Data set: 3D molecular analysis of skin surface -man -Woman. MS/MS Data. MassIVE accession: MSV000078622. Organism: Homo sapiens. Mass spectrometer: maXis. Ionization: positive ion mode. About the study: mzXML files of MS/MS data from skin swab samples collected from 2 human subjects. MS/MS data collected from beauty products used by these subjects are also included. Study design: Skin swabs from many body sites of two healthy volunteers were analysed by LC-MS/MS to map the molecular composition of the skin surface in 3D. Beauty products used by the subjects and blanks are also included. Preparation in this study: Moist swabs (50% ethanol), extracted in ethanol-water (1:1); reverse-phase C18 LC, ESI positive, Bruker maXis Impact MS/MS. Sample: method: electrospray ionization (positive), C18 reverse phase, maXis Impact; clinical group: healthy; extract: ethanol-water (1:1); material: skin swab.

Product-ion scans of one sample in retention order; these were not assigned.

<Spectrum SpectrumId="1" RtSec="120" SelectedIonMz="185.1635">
<masses>87.9894 105.9335 119.0839 125.0585 128.9488 137.0903 141.9697 142.9577 147.0767 151.0731 153.0508 155.0612 155.1008 159.9683 165.0879 167.1047 169.0839 183.0943</masses>
<heights>414 361 542 393 999 425 425 478 574 510 287 340 351 489 521 924 765 457</heights>
</Spectrum>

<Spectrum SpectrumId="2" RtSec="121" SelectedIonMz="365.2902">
<masses>130.0515 144.9895 163.0331 180.0193 181.0487 185.0817 187.1094 211.0586 233.1507 249.9691 277.1571 280.0833 295.0164 321.1209 321.9416 322.7883 333.1302 359.1739</masses>
<heights>677 387 596 838 644 725 628 644 564 951 258 902 741 564 741 193 516 999</heights>
</Spectrum>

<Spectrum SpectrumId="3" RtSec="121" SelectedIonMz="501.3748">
<masses>165.0900 181.0889 217.0705 218.0008 233.0445 239.0948 243.9436 247.9034 296.9165 302.1303 328.1336 351.0895 369.1147 373.1248 385.2248 397.0621 437.9524 483.8311</masses>
<heights>775 758 689 723 706 999 706 637 655 689 810 672 896 810 689 655 672 896</heights>
</Spectrum>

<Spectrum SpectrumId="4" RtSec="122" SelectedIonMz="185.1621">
<masses>88.9289 97.9747 119.0768 123.0394 135.0432 139.1107 141.9555 141.9769 147.0767 153.0531 155.0315 165.0977 167.1082 168.1439 170.0587 183.0981</masses>
<heights>526 723 224 486 565 460 999 920 723 670 421 697 526 684 618 907</heights>
</Spectrum>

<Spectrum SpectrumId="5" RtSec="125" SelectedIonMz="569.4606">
<masses>218.1301 221.0789 223.0983 237.0255 244.0990 251.0810 252.9893 281.0934 281.9848 291.0754 292.9899 345.0494 350.9254 364.3590 375.1335 431.4472 535.7418 566.2914</masses>
<heights>500 385 999 489 489 448 510 364 448 395 375 448 427 520 364 583 489 427</heights>
</Spectrum>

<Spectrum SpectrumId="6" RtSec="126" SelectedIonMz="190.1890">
<masses>103.9562 126.9658 142.9825 144.0976 146.9946 148.9698 149.9624 150.9655 155.1009 164.9340 167.0336 167.9865 169.9678 174.9983</masses>
<heights>306 337 337 999 325 135 417 55 196 270 257 190 190 233</heights>
</Spectrum>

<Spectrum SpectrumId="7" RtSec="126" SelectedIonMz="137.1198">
<masses>94.0462 113.9629 121.0382 121.0828 121.9690 121.9844 122.0373</masses>
<heights>862 470 881 960 803 294 999</heights>
</Spectrum>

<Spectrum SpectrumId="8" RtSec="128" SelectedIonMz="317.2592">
<masses>102.0861 133.0252 149.0562 171.1451 179.0273 182.0569 185.0783 192.9603 194.0558 197.0776 200.1002 209.0782 219.1128 227.0858 260.1090 263.0876 264.0778 315.2247</masses>
<heights>420 420 468 404 412 753 769 436 808 650 428 634 428 547 412 999 404 808</heights>
</Spectrum>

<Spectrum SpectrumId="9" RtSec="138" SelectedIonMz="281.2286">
<masses>109.0988 115.0717 136.0734 144.0606 163.0373 167.0764 181.1307 188.1659 189.0513 197.1247 221.1161 223.0346 230.0546 258.1472 261.0904 262.2170 264.9986 279.1223</masses>
<heights>688 720 622 999 900 770 737 819 655 606 999 835 639 622 688 672 802 819</heights>
</Spectrum>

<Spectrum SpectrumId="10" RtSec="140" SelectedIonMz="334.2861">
<masses>118.0624 121.0664 122.0353 137.0562 138.0577 147.0824 167.0701 188.0697 196.0443 205.0962 206.0968 223.0190 225.1069 239.0680 244.9805 265.1500 271.1093 276.0593</masses>
<heights>270 290 344 999 283 310 709 614 398 641 277 425 385 290 344 358 351 459</heights>
</Spectrum>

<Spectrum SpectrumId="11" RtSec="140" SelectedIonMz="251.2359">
<masses>92.9698 103.0525 114.0639 122.0360 178.0582 191.0202 192.0722 193.0469 193.1022 204.0452 205.0127 213.0417 217.1097 229.0921 233.1001 240.0504 249.0272 249.1025</masses>
<heights>713 286 792 623 792 467 415 545 519 726 558 649 999 506 519 208 506 662</heights>
</Spectrum>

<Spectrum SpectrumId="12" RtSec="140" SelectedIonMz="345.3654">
<masses>99.8797 109.9930 125.0586 139.0508 140.0451 153.0538 185.0419 185.0821 197.0905 214.1183 228.1293 235.0759 246.1420 282.1761 284.1852 313.0468 327.1972 328.1942</masses>
<heights>176 208 215 176 192 228 192 999 192 325 267 179 231 316 185 195 270 182</heights>
</Spectrum>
